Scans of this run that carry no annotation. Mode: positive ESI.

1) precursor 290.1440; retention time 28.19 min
290.143, int 9310
242.245, int 10000
220.207, int 2959
178.068, int 1183
156.889, int 925
146.093, int 1250
145.854, int 1338
118.084, int 963
88.078, int 1455
84.961, int 953

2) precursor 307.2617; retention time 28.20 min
191.018, int 2678
185.014, int 2635
165.096, int 4978
165.086, int 4978
123.079, int 3581
111.080, int 9526
98.976, int 3213
84.959, int 2678
82.991, int 10000
71.088, int 5718

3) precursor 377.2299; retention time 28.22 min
377.228, int 10000
359.207, int 190
258.846, int 643
149.022, int 549

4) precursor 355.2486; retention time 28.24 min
266.998, int 10000
265.063, int 1102
254.867, int 1496
250.967, int 4910
222.934, int 1361
178.962, int 1289
166.077, int 1410
165.070, int 1673
91.054, int 944
73.048, int 2782

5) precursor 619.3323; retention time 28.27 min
619.325, int 5732
473.225, int 1354
445.231, int 1182
362.186, int 2769
258.148, int 10000
248.165, int 784
215.089, int 502
187.111, int 426
170.075, int 244
134.091, int 468

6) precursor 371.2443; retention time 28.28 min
355.070, int 3657
281.052, int 2161
266.998, int 10000
265.017, int 1617
250.966, int 4434
248.988, int 1843
222.936, int 881
207.032, int 598
178.967, int 706
73.049, int 2717

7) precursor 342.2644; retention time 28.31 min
301.137, int 10000
229.099, int 5287
183.073, int 1418
182.065, int 942
166.073, int 1800
165.071, int 3366
160.984, int 1773
152.063, int 1292
127.003, int 3346
73.032, int 896

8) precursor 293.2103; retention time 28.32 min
201.050, int 10000
149.031, int 7175
149.020, int 2153
121.031, int 5172
98.981, int 1169
91.056, int 8412

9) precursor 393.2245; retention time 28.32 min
393.228, int 10000
183.967, int 414
150.026, int 3368

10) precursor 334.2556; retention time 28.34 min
279.830, int 527
199.132, int 10000
156.890, int 395
155.108, int 883
109.101, int 1295
98.981, int 235
67.060, int 709
57.076, int 238
55.059, int 672

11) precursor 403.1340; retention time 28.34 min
385.082, int 10000
368.051, int 1490
313.106, int 2577
313.088, int 1375
295.089, int 8508
266.089, int 2851
241.121, int 4069
185.082, int 1453
129.017, int 1984
113.963, int 4611

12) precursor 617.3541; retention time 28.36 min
508.276, int 10000
452.238, int 2854
452.210, int 5337
351.165, int 1641
318.144, int 1041
191.144, int 8394
163.147, int 1193
149.098, int 855
136.096, int 1226
135.079, int 1764

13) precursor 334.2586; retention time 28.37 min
199.133, int 10000
158.896, int 465
109.105, int 897
73.028, int 316
67.054, int 1926

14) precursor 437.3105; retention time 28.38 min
392.249, int 10000
374.237, int 6877
308.198, int 6607
308.186, int 2468
290.174, int 1026
224.142, int 902
210.182, int 1805
207.109, int 1314
149.023, int 1900
57.072, int 1229

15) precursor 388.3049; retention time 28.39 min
371.100, int 1243
355.070, int 10000
281.051, int 2375
268.977, int 487
266.998, int 8823
265.025, int 964
250.967, int 3264
248.984, int 832
129.053, int 1008
73.049, int 2161

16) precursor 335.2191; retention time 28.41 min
200.132, int 6259
199.131, int 3583
196.979, int 3066
149.025, int 10000

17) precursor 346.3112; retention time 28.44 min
346.310, int 10000
310.299, int 7856
302.301, int 2098
284.291, int 2318
174.993, int 665
154.895, int 626
114.073, int 895
98.988, int 2061
88.076, int 472
57.073, int 634

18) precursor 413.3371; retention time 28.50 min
301.149, int 4919
301.136, int 10000
189.016, int 2620
116.069, int 501
115.090, int 2817
115.078, int 1495
70.068, int 1984

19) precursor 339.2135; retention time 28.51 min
339.211, int 10000
277.206, int 995
139.113, int 470
109.106, int 416
84.960, int 551

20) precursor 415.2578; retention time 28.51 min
284.168, int 771
256.169, int 10000
200.102, int 2078
188.109, int 3074
173.094, int 451
143.092, int 410
135.078, int 664
119.086, int 4854
93.074, int 441
91.057, int 616

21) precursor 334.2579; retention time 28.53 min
281.241, int 971
199.133, int 10000
189.161, int 265
109.103, int 811
67.057, int 1181
55.060, int 430
55.054, int 215

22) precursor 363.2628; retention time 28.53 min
363.261, int 10000
345.258, int 6851
261.039, int 1009
219.160, int 676
217.055, int 673
173.113, int 601
163.124, int 778
160.994, int 880
149.102, int 930
135.092, int 823

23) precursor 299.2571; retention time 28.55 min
283.046, int 10000
267.013, int 5015
265.014, int 1873
250.981, int 4861
209.029, int 1109
207.014, int 552
180.995, int 1548
109.101, int 1603
90.901, int 1097
75.046, int 1661

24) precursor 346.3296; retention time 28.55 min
346.328, int 10000
310.287, int 759
284.302, int 2722
284.284, int 2542
98.979, int 214
95.051, int 630

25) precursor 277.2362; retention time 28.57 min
248.089, int 2979
235.161, int 1656
235.086, int 1242
235.079, int 2484
234.088, int 1653
234.072, int 5991
206.087, int 4458
205.074, int 10000
179.107, int 1084
115.012, int 579

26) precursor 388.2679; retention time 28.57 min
371.109, int 639
355.071, int 7368
281.048, int 1749
266.999, int 10000
265.005, int 517
250.966, int 3918
248.985, int 1309
222.946, int 610
111.045, int 514
73.048, int 2551

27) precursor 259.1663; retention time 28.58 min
217.853, int 2755
213.104, int 2725
199.860, int 1978
176.859, int 3723
171.848, int 10000
146.057, int 2255
143.858, int 2238
129.066, int 3710
72.941, int 2470
55.936, int 2094

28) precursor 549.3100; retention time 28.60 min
451.145, int 5149
279.195, int 6078
271.109, int 1996
207.137, int 6979
189.122, int 10000
151.073, int 2980
57.072, int 3663

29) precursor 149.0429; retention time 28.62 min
133.010, int 1403
121.029, int 4421
93.035, int 3459
89.938, int 1009
80.051, int 1312
79.054, int 676
77.046, int 680
75.027, int 809
72.938, int 1421
65.040, int 10000

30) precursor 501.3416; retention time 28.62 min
501.342, int 5034
445.291, int 2710
445.263, int 4292
279.198, int 4292
221.137, int 3184
189.128, int 7363
151.075, int 10000
133.064, int 8398
131.070, int 2206
57.071, int 2184

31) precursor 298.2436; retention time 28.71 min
282.051, int 10000
266.033, int 1700
266.016, int 4866
265.020, int 930
249.991, int 3208
248.993, int 1586
211.095, int 547
192.008, int 809
162.976, int 641
73.050, int 751

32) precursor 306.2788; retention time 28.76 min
306.277, int 10000
219.865, int 1168
171.136, int 2577
81.075, int 355

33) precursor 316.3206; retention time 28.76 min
316.318, int 10000
214.917, int 872
116.070, int 481
106.088, int 1226
70.067, int 622

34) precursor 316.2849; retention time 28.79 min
316.282, int 10000
283.048, int 3307
214.917, int 2561
195.921, int 1222
171.871, int 2290
116.074, int 4410
102.056, int 1406
71.089, int 1841
69.075, int 1270
55.937, int 1470

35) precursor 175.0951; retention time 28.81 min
175.092, int 407
157.045, int 514
142.084, int 489
133.929, int 4299
98.961, int 1350
92.903, int 10000
85.946, int 570
74.934, int 1907
57.937, int 2262
55.936, int 460

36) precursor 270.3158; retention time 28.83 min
270.313, int 10000
196.913, int 363
158.198, int 597
158.186, int 1411
140.897, int 307
139.005, int 305
84.965, int 159
73.066, int 295
57.072, int 293
56.968, int 195

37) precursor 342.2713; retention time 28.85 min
301.140, int 10000
300.961, int 2480
296.228, int 4614
255.115, int 2282
229.088, int 3786
213.075, int 2086
168.088, int 5328
166.074, int 5469
127.009, int 9614
92.055, int 2057

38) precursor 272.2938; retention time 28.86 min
156.897, int 2264
156.888, int 4528
84.960, int 10000
72.938, int 6178
57.071, int 1366

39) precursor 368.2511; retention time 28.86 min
368.248, int 10000
298.819, int 927
279.099, int 597
199.962, int 253
101.061, int 1115

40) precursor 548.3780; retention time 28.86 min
531.343, int 10000
365.289, int 1382
365.275, int 1382
365.260, int 5527
219.177, int 3569
219.165, int 1427
191.182, int 1000
177.121, int 641
163.111, int 2001
149.079, int 8682

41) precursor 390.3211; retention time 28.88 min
373.099, int 2668
357.068, int 10000
283.045, int 905
269.000, int 8354
268.001, int 1028
267.004, int 1393
252.971, int 2468
250.987, int 1564
206.010, int 1030
73.049, int 2054

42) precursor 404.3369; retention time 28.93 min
386.089, int 6079
363.107, int 5898
297.064, int 2666
295.228, int 3323
294.043, int 1327
261.041, int 10000
235.051, int 2372
217.056, int 2279
214.913, int 2268
93.051, int 1493

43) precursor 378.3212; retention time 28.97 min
240.839, int 349
149.028, int 824
145.121, int 2168
73.067, int 10000
55.063, int 334
55.055, int 1670

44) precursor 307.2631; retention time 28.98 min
111.077, int 4002
109.098, int 1934
98.974, int 8291
93.073, int 3575
91.057, int 1768
82.991, int 10000
67.055, int 759
55.022, int 2748

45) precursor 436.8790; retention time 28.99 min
322.928, int 2914
214.918, int 340
210.947, int 1901
100.990, int 361
98.985, int 10000
75.002, int 401

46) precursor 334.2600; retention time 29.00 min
281.237, int 2463
199.136, int 10000
155.140, int 3660
95.093, int 1432
71.086, int 1919
67.057, int 4209
55.056, int 545

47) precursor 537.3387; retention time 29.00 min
537.345, int 10000
504.091, int 956
327.966, int 838
301.167, int 656
282.053, int 4502
281.048, int 2261
266.014, int 828
259.113, int 3528
243.121, int 818
147.066, int 1338

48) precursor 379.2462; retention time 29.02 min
379.245, int 10000
248.944, int 690
74.068, int 376
73.067, int 2615

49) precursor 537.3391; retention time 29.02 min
537.334, int 10000
504.090, int 2651
416.044, int 3267
342.012, int 2559
327.974, int 2281
326.959, int 2502
282.053, int 5928
281.050, int 8252
259.119, int 3103
147.064, int 1990

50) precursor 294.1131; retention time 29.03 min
238.135, int 8808
172.857, int 10000
162.831, int 2428
143.862, int 4563
98.977, int 1893
91.053, int 9077
84.966, int 5435
84.961, int 1753
72.937, int 1624

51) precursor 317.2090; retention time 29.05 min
257.141, int 5405
250.197, int 2664
202.895, int 2400
186.903, int 4607
174.853, int 6686
160.884, int 8548
84.962, int 3107
67.056, int 4138
55.940, int 5043
55.056, int 10000

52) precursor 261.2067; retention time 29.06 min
233.141, int 4263
201.890, int 3967
199.174, int 10000
162.976, int 1782
141.962, int 2495
113.872, int 2235
84.959, int 1287
79.053, int 2483
57.077, int 527
56.942, int 527

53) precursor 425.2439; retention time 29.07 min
425.241, int 10000
407.222, int 1780
355.181, int 1661
355.164, int 3821
337.157, int 1943
323.157, int 1902
319.148, int 5830
307.140, int 2472
267.080, int 1440
253.099, int 2104

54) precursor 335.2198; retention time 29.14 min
233.075, int 2741
193.968, int 10000
173.045, int 7086
149.032, int 8986
149.022, int 8986
84.959, int 4964

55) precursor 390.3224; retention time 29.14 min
357.068, int 10000
269.001, int 5737
268.987, int 3118
267.999, int 3113
252.970, int 1037
251.969, int 1379
248.992, int 1029
133.006, int 752
75.047, int 1167
73.048, int 2201

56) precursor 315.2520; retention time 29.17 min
232.886, int 1147
227.172, int 1699
213.119, int 2195
199.105, int 1909
187.112, int 10000
185.867, int 1230
157.056, int 1318
147.085, int 1459
117.069, int 1139
84.961, int 1663

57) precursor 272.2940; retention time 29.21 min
272.292, int 10000
254.248, int 2279
198.088, int 804
156.885, int 3508
122.059, int 632
84.959, int 1080
56.947, int 432
55.055, int 637

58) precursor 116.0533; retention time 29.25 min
74.929, int 3345
70.066, int 10000
59.996, int 2834
57.941, int 774
57.936, int 1857
57.072, int 922
56.965, int 614
55.939, int 456
55.935, int 1672
55.056, int 603

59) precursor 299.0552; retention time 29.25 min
283.052, int 10000
281.061, int 1505
267.013, int 5942
250.980, int 2588
209.031, int 1038
150.021, int 1320
116.052, int 2360
88.016, int 842
73.050, int 1396
59.996, int 1620

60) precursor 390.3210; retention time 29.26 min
373.098, int 1698
357.068, int 10000
283.046, int 1967
270.982, int 1158
268.997, int 4094
267.994, int 1885
252.955, int 2544
250.971, int 3621
132.064, int 1970
73.049, int 1705

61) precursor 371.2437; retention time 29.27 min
355.071, int 3630
281.052, int 1653
267.000, int 10000
265.022, int 1409
250.966, int 4062
248.994, int 1013
222.938, int 626
178.963, int 652
129.055, int 768
73.049, int 2205

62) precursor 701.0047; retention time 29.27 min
404.961, int 10000
402.954, int 431
207.037, int 309
116.053, int 2832
88.024, int 1873

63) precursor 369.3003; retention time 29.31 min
252.950, int 2224
239.005, int 2162
238.989, int 10000
196.848, int 2616
185.032, int 2536
166.077, int 1803
156.892, int 1752
151.008, int 2292
149.013, int 2561
101.061, int 3046

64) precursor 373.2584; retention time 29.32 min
357.066, int 4221
283.058, int 1569
270.981, int 1260
268.996, int 10000
268.001, int 1418
267.016, int 1307
266.997, int 2605
252.966, int 4778
250.974, int 2686
73.049, int 2849

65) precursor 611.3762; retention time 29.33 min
416.036, int 2092
401.991, int 3292
356.065, int 10000
355.067, int 6957
282.053, int 3274
281.048, int 2580
268.000, int 2518
267.001, int 3911
222.087, int 2039
221.080, int 2389

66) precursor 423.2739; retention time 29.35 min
363.249, int 10000
341.205, int 4080
295.205, int 5693
291.162, int 2827
263.166, int 8961
261.036, int 6694
235.060, int 3387
217.051, int 6105
205.953, int 3170
171.015, int 2167

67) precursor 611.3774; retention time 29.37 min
611.370, int 9009
401.972, int 1933
400.995, int 1351
356.066, int 10000
355.071, int 6783
282.058, int 3068
281.049, int 3336
267.997, int 3021
266.997, int 5718
222.085, int 2047

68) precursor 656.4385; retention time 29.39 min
584.320, int 5827
271.153, int 992
227.131, int 1817
147.104, int 2193
147.098, int 2649
131.072, int 10000

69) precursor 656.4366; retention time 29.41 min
656.431, int 10000
647.900, int 2761
638.262, int 5482
147.096, int 1316
131.071, int 1242
71.090, int 1372

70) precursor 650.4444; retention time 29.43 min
633.419, int 10000
467.332, int 518
277.224, int 956
277.207, int 717
233.192, int 658
227.142, int 361
227.123, int 433
221.141, int 2136
149.081, int 1344
101.064, int 554

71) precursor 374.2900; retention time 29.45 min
358.060, int 5742
358.050, int 2612
279.238, int 2029
279.213, int 2029
269.989, int 10000
268.993, int 6523
268.010, int 6089
255.230, int 1940
155.104, int 4214
73.047, int 2646

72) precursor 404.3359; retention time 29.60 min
404.336, int 10000
363.140, int 1185
363.120, int 2428
358.318, int 2354
306.265, int 4895
261.051, int 5273
217.055, int 4351
186.196, int 1697
146.081, int 2817
102.092, int 1256

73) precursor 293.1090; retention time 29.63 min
201.045, int 10000
149.030, int 957
121.030, int 2587
91.056, int 3366

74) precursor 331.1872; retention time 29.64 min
295.016, int 863
195.039, int 2805
175.001, int 1993
98.983, int 10000

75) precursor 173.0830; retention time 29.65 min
173.083, int 4795
157.070, int 2030
131.924, int 5117
103.041, int 1233
90.984, int 1158
90.904, int 10000
88.013, int 1899
70.054, int 1694
69.048, int 1345
62.985, int 1285

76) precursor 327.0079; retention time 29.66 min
251.040, int 2463
229.106, int 2354
228.091, int 1174
215.025, int 4417
175.011, int 1285
174.994, int 4114
168.054, int 2520
152.062, int 3943
98.985, int 10000
80.978, int 2537

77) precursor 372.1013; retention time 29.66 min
356.069, int 7524
282.048, int 3374
281.051, int 2002
267.999, int 10000
266.992, int 4170
266.015, int 1505
251.964, int 5317
250.963, int 1892
74.046, int 1355
73.049, int 3230

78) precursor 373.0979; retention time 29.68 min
357.067, int 5264
283.035, int 2142
268.996, int 10000
267.997, int 2476
267.019, int 2340
266.994, int 2861
252.966, int 4797
250.975, int 2269
224.939, int 1552
73.047, int 3259

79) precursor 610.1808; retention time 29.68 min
489.045, int 726
400.982, int 2629
371.100, int 779
355.067, int 10000
326.958, int 1096
281.051, int 3203
266.997, int 3740
221.085, int 2314
147.062, int 919
73.048, int 750

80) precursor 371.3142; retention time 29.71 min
355.073, int 3667
281.053, int 1779
266.998, int 10000
265.031, int 1178
250.967, int 5029
248.987, int 1581
222.938, int 1156
190.999, int 836
129.057, int 912
73.048, int 2976

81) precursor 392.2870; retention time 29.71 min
351.139, int 1235
150.025, int 3018
149.025, int 10000
93.035, int 477

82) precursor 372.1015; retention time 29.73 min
356.067, int 4985
356.051, int 1401
282.051, int 3542
267.997, int 10000
266.998, int 4919
253.948, int 1353
251.969, int 4861
250.970, int 3025
249.997, int 1342
73.049, int 4060

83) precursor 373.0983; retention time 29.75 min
357.072, int 6138
357.049, int 2463
283.050, int 4827
281.053, int 3936
269.012, int 2139
269.001, int 10000
268.990, int 5537
267.000, int 5112
252.963, int 4336
73.048, int 6006

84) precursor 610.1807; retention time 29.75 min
489.041, int 1501
415.043, int 1245
400.986, int 1970
355.069, int 10000
326.960, int 1105
281.051, int 3176
266.999, int 3806
221.083, int 2216
207.026, int 586
147.063, int 1395

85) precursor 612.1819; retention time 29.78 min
612.173, int 10000
402.967, int 995
401.978, int 994
357.072, int 7935
356.076, int 2964
355.074, int 1558
282.053, int 1665
281.049, int 1663
266.997, int 3762
147.068, int 2004

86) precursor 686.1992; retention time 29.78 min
686.196, int 10000
431.078, int 4294
429.071, int 988
357.078, int 901
355.066, int 599
343.022, int 2651
342.016, int 1617
341.011, int 3230
223.080, int 713
222.082, int 711

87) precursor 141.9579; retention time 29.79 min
114.094, int 588
97.962, int 1361
84.081, int 1009
72.942, int 1880
72.080, int 934
69.061, int 686
56.966, int 1558
56.945, int 10000
55.936, int 4600
55.059, int 2450

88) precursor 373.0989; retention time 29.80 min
357.072, int 3904
283.057, int 2808
268.998, int 10000
267.002, int 1428
252.961, int 2275
251.962, int 1010
250.975, int 4263
209.031, int 1724
205.016, int 2048
73.048, int 2639

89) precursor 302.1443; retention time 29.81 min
284.311, int 6001
284.289, int 10000
261.035, int 7667
141.859, int 2827
88.080, int 3340
56.966, int 896

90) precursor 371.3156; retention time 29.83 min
355.069, int 3098
281.047, int 1812
266.999, int 10000
265.008, int 686
250.968, int 4119
248.986, int 1820
222.939, int 807
207.033, int 693
129.057, int 493
73.049, int 3054

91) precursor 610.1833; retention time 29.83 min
415.022, int 797
400.995, int 1752
400.980, int 652
355.071, int 10000
281.052, int 3381
267.002, int 3970
221.091, int 1066
221.078, int 1017
147.068, int 869
73.049, int 912

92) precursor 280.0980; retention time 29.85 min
280.098, int 4712
202.046, int 3054
201.049, int 1786
171.032, int 775
156.891, int 742
150.026, int 10000
149.022, int 8188
122.033, int 1473
121.029, int 1467
65.040, int 956

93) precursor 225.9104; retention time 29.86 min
210.022, int 579
209.026, int 1154
198.110, int 2247
194.001, int 1667
184.885, int 543
156.888, int 10000
56.965, int 452

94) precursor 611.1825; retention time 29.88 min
611.188, int 4373
401.981, int 2581
400.975, int 4832
384.953, int 1893
356.070, int 10000
355.072, int 8335
282.050, int 6465
281.048, int 2291
268.001, int 5503
267.002, int 4468

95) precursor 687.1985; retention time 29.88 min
687.207, int 3157
431.097, int 10000
357.056, int 2275
342.010, int 3339
209.031, int 2611
73.048, int 514

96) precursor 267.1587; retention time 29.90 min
184.881, int 1357
156.891, int 10000
105.032, int 1534
98.984, int 4468
84.961, int 460

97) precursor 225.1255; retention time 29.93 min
209.027, int 7285
193.001, int 10000
191.996, int 1214
191.003, int 1211
184.033, int 892
177.981, int 584
162.955, int 839
133.015, int 758
123.011, int 972
75.045, int 569

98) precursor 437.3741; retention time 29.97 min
402.330, int 6172
385.319, int 1558
385.304, int 7245
384.320, int 10000
149.026, int 1454

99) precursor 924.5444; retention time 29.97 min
924.554, int 10000
889.518, int 4231
785.453, int 2529
785.414, int 2241
431.225, int 268
405.211, int 1038

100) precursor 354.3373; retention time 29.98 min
354.342, int 10000
103.084, int 3906
81.076, int 544
67.058, int 1236
59.049, int 696

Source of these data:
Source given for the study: vinegar
Instrument: Agilent 5977B,  TripleTOF5600
Material: commercial vinegar
Project: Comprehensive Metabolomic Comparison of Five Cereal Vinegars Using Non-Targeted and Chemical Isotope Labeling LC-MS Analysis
